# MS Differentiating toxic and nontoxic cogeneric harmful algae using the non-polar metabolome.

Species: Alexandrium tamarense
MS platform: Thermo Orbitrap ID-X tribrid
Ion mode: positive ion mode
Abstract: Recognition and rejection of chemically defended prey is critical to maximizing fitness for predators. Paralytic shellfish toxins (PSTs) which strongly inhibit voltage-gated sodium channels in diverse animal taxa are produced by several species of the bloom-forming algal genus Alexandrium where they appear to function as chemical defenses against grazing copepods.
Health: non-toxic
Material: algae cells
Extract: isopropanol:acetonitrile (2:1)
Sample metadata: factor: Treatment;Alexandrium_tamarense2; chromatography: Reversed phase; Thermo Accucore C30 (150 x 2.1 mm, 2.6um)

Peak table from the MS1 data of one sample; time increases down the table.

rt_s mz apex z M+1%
190 832.524 1.1e6 1 53
190 1028.631 1.1e6 1 54
190 605.420 4.5e6 1 45
190 686.557 3.4e6 1 55
190 587.410 3.1e6 1 40
190 331.227 2.2e6 1 25
190 598.447 2.1e6 1 53
190 1386.921 1.4e6 1 80
190 730.583 1.3e6 1 45
190 860.625 1.2e6 - -
190 810.540 1.1e6 - -
190 904.614 1.0e6 1 43
190 616.515 1.0e6 - -
190 714.531 8.8e5 1 50
190 1004.631 8.7e5 1 65
190 1231.815 7.6e5 1 108
190 582.546 7.4e5 1 55
191 870.588 3.6e6 1 70
191 906.538 3.1e6 1 57
191 787.464 1.5e6 1 41
191 812.604 1.3e6 1 62
191 844.630 1.3e6 1 57
191 778.583 8.4e5 1 50
191 627.402 5.6e6 1 42
191 664.536 2.3e6 1 45
191 841.579 2.0e6 - -
191 799.554 1.4e6 1 47
191 797.556 1.2e6 1 53
192 624.483 1.5e6 1 36
192 638.499 1.1e6 - -
192 620.489 1.1e6 - -
192 976.664 1.0e6 1 54
192 652.515 9.5e5 1 31
192 670.504 8.6e5 1 44
192 1555.021 7.3e5 1 125
192 818.578 3.7e6 1 48
192 814.583 2.5e6 1 54
192 611.467 1.7e6 1 44
192 848.604 1.6e6 1 51
192 642.473 1.6e6 1 47
192 738.515 1.2e6 1 63
192 954.615 1.2e6 1 57
192 622.504 1.1e6 - -
192 770.557 8.0e5 - -
193 1021.592 1.3e6 1 51
193 1116.668 1.1e6 1 52
193 728.567 4.3e6 1 44
194 879.978 9.6e5 - -
194 865.321 9.5e5 - -
195 894.585 5.7e6 1 57
195 1744.200 5.6e6 1 125
195 173.449 1.2e6 - -
195 1871.205 7.5e5 1 181
195 856.558 1.6e6 1 72
195 904.599 1.5e6 1 50
195 784.557 1.0e6 - -
195 762.588 7.8e5 - -
196 788.604 2.3e6 1 53
196 838.620 1.3e6 1 47
196 733.573 9.1e5 - -
196 1644.168 3.2e6 1 138
196 858.540 2.4e6 1 45
196 297.279 1.2e6 - -
197 868.672 9.5e5 - -
197 674.520 4.2e6 1 40
197 368.389 3.3e6 1 35
197 810.528 2.0e6 1 45
197 1595.101 1.3e6 1 67
197 869.676 8.9e5 - -
197 710.497 8.4e5 - -
198 612.462 5.4e6 1 30
198 1544.137 5.2e6 1 91
198 620.510 1.7e6 1 31
198 884.672 9.6e5 - -
198 778.714 7.4e5 - -
198 1425.006 3.7e6 1 87
198 173.448 1.6e6 - -
198 653.441 1.1e6 1 47
198 716.546 8.0e5 1 58
199 607.436 5.4e6 1 44
199 589.425 3.2e6 1 44
199 845.518 2.2e6 1 50
199 465.514 1.9e6 1 39
199 746.557 1.7e6 1 50
199 808.524 1.6e6 1 57
199 1400.983 1.6e6 1 98
199 762.531 9.9e5 - -
199 755.566 8.7e5 - -
200 716.567 4.7e6 1 42
200 740.546 2.4e6 1 55
200 804.598 2.3e6 1 59
200 333.242 2.3e6 1 26
200 698.499 2.0e6 1 52
200 600.462 1.7e6 1 43
200 636.462 1.3e6 1 54
200 754.562 9.1e5 - -
200 636.520 7.7e5 1 39
200 823.568 7.4e5 - -
200 1235.846 1.5e6 1 75
200 574.447 1.0e6 1 37
201 736.513 3.9e6 1 43
201 816.598 1.1e6 - -
201 547.472 8.6e5 1 39
201 640.515 2.8e6 1 46
201 740.531 2.7e6 1 55
201 760.573 1.2e6 - -
201 366.373 9.7e5 - -
201 834.540 9.4e5 - -
202 903.667 6.1e6 1 58
202 684.541 1.9e6 1 45
202 824.646 1.8e6 1 53
202 821.518 1.4e6 1 53
202 668.546 1.2e6 1 44
202 768.635 1.0e6 1 51
202 836.604 1.0e6 1 59
202 645.470 8.0e5 - -
202 436.342 7.7e5 - -
202 590.445 2.8e6 1 42
202 712.573 1.8e6 1 53
202 754.619 1.4e6 1 52
202 928.599 8.0e5 1 54
204 419.397 2.6e6 1 34
204 865.579 1.8e6 - -
204 443.476 1.0e6 - -
204 815.805 2.3e6 1 52
205 859.539 2.1e6 1 44
205 470.504 1.9e6 1 36
205 787.693 1.3e6 1 50
205 880.928 1.2e6 1 58
205 1212.213 1.0e6 1 68
206 798.588 3.9e6 1 54
206 442.473 3.3e6 - -
206 441.453 2.1e6 1 28
206 616.461 2.7e6 1 40
206 652.551 8.0e5 1 47
207 748.572 1.8e6 1 44
207 1256.736 1.3e6 1 70
207 576.483 1.1e6 1 38
207 628.551 1.1e6 1 29
207 780.620 2.5e6 1 46
207 1005.859 1.3e6 1 66
207 642.473 1.0e6 - -
207 670.504 9.1e5 1 41
207 547.472 8.9e5 1 27
207 871.533 8.5e5 1 64
208 631.433 2.7e6 1 45
208 760.573 2.2e6 1 49
208 591.441 9.2e5 - -
208 698.557 1.5e6 1 41
208 648.520 9.2e5 1 49
208 780.599 8.1e5 1 55
208 643.476 7.5e5 - -
209 609.451 3.4e6 1 34
209 837.584 2.7e6 1 44
209 853.579 1.7e6 - -
209 581.478 1.5e6 1 40
209 842.578 1.1e6 1 60
209 605.477 9.6e5 1 60
209 1392.968 9.6e5 1 99
209 563.467 9.3e5 1 26
209 333.242 9.3e5 - -
209 690.531 4.4e6 1 45
209 633.451 3.4e6 1 36
209 899.672 2.7e6 1 61
209 598.504 2.1e6 1 42
209 812.556 2.0e6 - -
209 655.433 1.9e6 1 41
209 615.441 1.7e6 1 46
209 744.520 9.7e5 1 58
209 724.573 9.6e5 1 34
209 620.489 7.3e5 1 34
210 1585.068 3.7e6 1 105
210 1551.015 3.0e6 1 76
210 789.479 2.1e6 1 47
210 1568.041 1.8e6 1 84
210 1416.969 1.4e6 1 91
210 1585.569 1.3e6 2 289
210 624.462 8.0e5 - -
211 572.467 5.4e6 1 44
211 835.568 2.0e6 1 64
211 646.505 1.5e6 1 44
211 718.562 1.2e6 - -
211 703.511 7.6e5 1 52
211 766.547 5.1e6 1 46
211 716.546 1.9e6 1 44
211 813.559 1.0e6 1 35
211 854.602 8.5e5 - -
211 662.478 8.1e5 1 64
212 812.543 8.7e5 1 63
212 792.562 3.5e6 1 46
212 674.536 1.2e6 1 51
213 622.504 5.3e6 1 33
213 812.604 1.7e6 1 56
213 930.615 2.4e6 1 52
213 588.462 8.2e5 1 48
214 736.593 1.8e6 1 23
214 770.593 8.9e5 - -
214 1099.639 9.1e5 1 63
214 367.336 8.0e5 - -
215 173.449 1.7e6 - -
215 843.581 1.4e6 - -
216 762.528 2.7e6 1 44
216 614.478 2.2e6 1 52
216 956.631 2.1e6 1 46
216 750.528 1.7e6 1 43
216 842.578 1.2e6 - -
216 821.270 9.5e5 - -
216 808.049 9.2e5 - -
216 173.448 1.4e6 - -
216 591.441 9.2e5 - -
217 609.451 1.8e6 1 30
217 631.433 3.1e6 1 50
217 654.509 3.1e6 1 43
217 672.520 8.4e5 - -
217 335.258 8.1e5 - -
217 423.431 7.9e5 - -
218 840.635 5.4e6 1 59
218 602.478 1.4e6 - -
218 747.502 2.5e6 1 41
218 700.551 7.7e5 1 67
219 553.390 2.9e6 1 34
219 604.461 2.4e6 1 31
219 774.550 1.8e6 - -
219 748.549 1.6e6 1 45
219 1495.085 1.5e6 1 80
219 662.476 7.5e5 1 35
219 618.513 6.3e6 1 35
219 966.682 4.0e6 1 72
219 632.528 3.4e6 1 44
219 889.576 7.9e5 1 70
220 333.242 1.2e6 1 22
220 786.625 8.9e5 1 63
220 726.531 8.0e5 1 46
220 756.599 7.3e5 1 61
220 634.508 4.6e6 1 42
220 635.467 4.1e6 1 46
220 569.385 2.8e6 1 36
220 698.499 1.8e6 1 48
220 648.523 1.6e6 1 46
220 1291.909 1.5e6 1 91
220 1203.845 1.4e6 1 82
220 617.457 1.4e6 1 51
220 692.525 1.1e6 1 58
220 547.403 1.1e6 - -
220 1198.889 1.1e6 1 96
220 768.578 9.7e5 1 59
220 886.571 8.4e5 - -
221 686.572 9.5e5 1 47
222 801.607 2.7e6 - -
222 940.687 2.2e6 1 63
222 1315.909 1.8e6 1 120
222 692.567 1.7e6 1 41
222 616.494 1.6e6 1 40
222 1222.889 1.3e6 1 85
222 411.431 9.8e5 - -
222 669.449 9.7e5 1 50
222 1227.845 8.6e5 1 104
222 674.536 8.2e5 - -
222 659.467 4.3e6 1 46
222 956.631 2.3e6 1 51
222 914.620 1.8e6 1 55
222 641.457 1.7e6 1 62
222 331.227 1.4e6 1 26
222 620.489 1.1e6 - -
222 371.316 8.7e5 1 30
222 818.578 7.5e5 - -
223 391.284 1.7e6 1 30
223 774.531 7.9e5 - -
223 924.693 3.2e6 1 65
223 703.505 2.3e6 1 41
223 858.646 2.3e6 1 49
223 697.423 1.6e6 1 42
223 688.491 1.3e6 1 29
223 385.274 1.2e6 1 35
224 1339.909 2.8e6 1 81
224 651.640 8.7e5 1 34
224 812.544 2.7e6 1 47
224 1149.654 1.6e6 1 76
224 926.651 7.7e5 1 45
225 766.547 2.2e6 1 54
225 821.589 2.1e6 - -
225 478.389 8.4e5 1 27
225 771.502 7.4e5 1 50
225 717.526 2.8e6 1 43
225 625.444 1.1e6 1 56
225 436.342 8.8e5 1 25
225 1049.623 7.8e5 1 58
225 649.552 7.6e5 1 56
226 1044.668 4.0e6 1 68
226 792.563 2.0e6 1 50
226 1291.909 9.1e5 1 91
227 1243.909 2.4e6 1 81
227 838.619 2.1e6 1 57
227 627.460 1.5e6 - -
227 937.586 1.0e6 1 47
227 650.536 1.0e6 1 32
227 808.557 7.6e5 - -
227 611.467 5.6e6 1 41
227 593.457 2.2e6 1 31
227 622.504 1.5e6 - -
227 712.572 1.3e6 1 41
227 636.520 1.1e6 1 60
227 349.237 1.0e6 - -
227 335.258 9.0e5 - -
227 1075.639 8.2e5 - -
227 835.568 8.0e5 - -
227 902.614 8.0e5 1 76
227 838.559 7.4e5 1 50
228 881.610 1.1e6 - -
228 834.564 9.4e5 - -
228 640.494 9.1e5 1 63
228 842.650 9.1e5 - -
228 576.462 5.0e6 1 38
229 1611.192 2.3e6 1 51
230 807.083 1.8e6 - -
230 692.531 5.7e6 1 61
230 794.203 2.0e6 - -
231 738.528 3.3e6 1 46
231 1622.181 1.4e6 - -
231 200.276 8.2e5 - -
231 1609.185 3.1e6 1 88
231 173.448 2.6e6 - -
231 1500.169 1.6e6 1 105
231 549.488 9.5e5 - -
232 795.191 8.4e5 - -
232 1850.934 7.9e5 - -
233 1481.069 2.7e6 - -
233 602.478 2.3e6 1 37
233 805.618 1.6e6 - -
233 808.098 1.1e6 - -
233 396.420 7.8e5 - -
233 744.599 2.6e6 1 53
233 173.449 2.4e6 - -
233 1484.065 2.3e6 1 42
233 764.544 2.2e6 1 52
233 728.567 1.4e6 - -
234 333.242 2.6e6 - -
234 643.472 2.3e6 1 50
234 698.499 4.5e6 1 49
234 928.636 1.7e6 - -
234 1483.061 1.3e6 - -
235 768.578 1.8e6 - -
235 1343.940 1.7e6 1 106
235 745.502 1.3e6 1 40
235 726.531 1.2e6 - -
235 385.274 9.5e5 - -
235 939.512 7.5e5 - -
235 852.677 1.4e6 1 52
235 349.237 1.2e6 - -
235 334.246 9.3e5 - -
235 699.439 9.0e5 - -
235 738.507 8.7e5 - -
235 858.646 8.3e5 - -
235 650.536 8.1e5 1 38
235 776.546 7.7e5 - -
236 768.562 4.6e6 1 47
236 588.499 4.4e6 1 34
236 573.488 2.0e6 1 39
236 726.588 1.4e6 1 63
236 570.488 1.3e6 1 47
236 705.520 1.2e6 - -
236 849.583 7.5e5 - -
236 644.546 7.5e5 - -
236 924.693 9.4e5 1 74
236 676.493 8.3e5 - -
237 624.499 1.2e6 1 59
237 728.604 1.0e6 - -
237 635.503 7.5e5 - -
238 982.646 4.7e6 1 59
238 383.331 1.3e6 1 26
238 816.635 9.1e5 1 74
238 862.604 7.8e5 1 53
238 839.528 2.4e6 1 53
238 558.509 1.9e6 1 36
238 493.386 1.3e6 1 39
239 644.492 2.5e6 1 39
239 624.520 1.0e6 1 44
239 774.549 8.2e5 - -
239 734.557 7.8e5 1 51
239 904.630 7.6e5 1 54
240 794.578 5.3e6 1 48
240 895.844 4.4e6 1 56
240 936.991 1.4e6 1 69
240 469.484 1.4e6 1 38
240 522.597 9.4e5 1 43
240 799.534 8.2e5 - -
240 470.504 3.6e6 - -
240 1061.922 2.4e6 1 62
240 882.615 1.7e6 1 48
240 498.536 1.6e6 1 39
240 815.724 1.3e6 1 73
240 714.507 1.2e6 1 32
240 653.476 1.1e6 - -
240 606.509 8.6e5 - -
240 791.579 7.4e5 1 27
241 659.465 4.1e6 1 53
241 860.588 2.1e6 1 47
241 985.891 1.8e6 1 64
241 637.483 1.3e6 1 40
241 1035.907 8.3e5 1 76
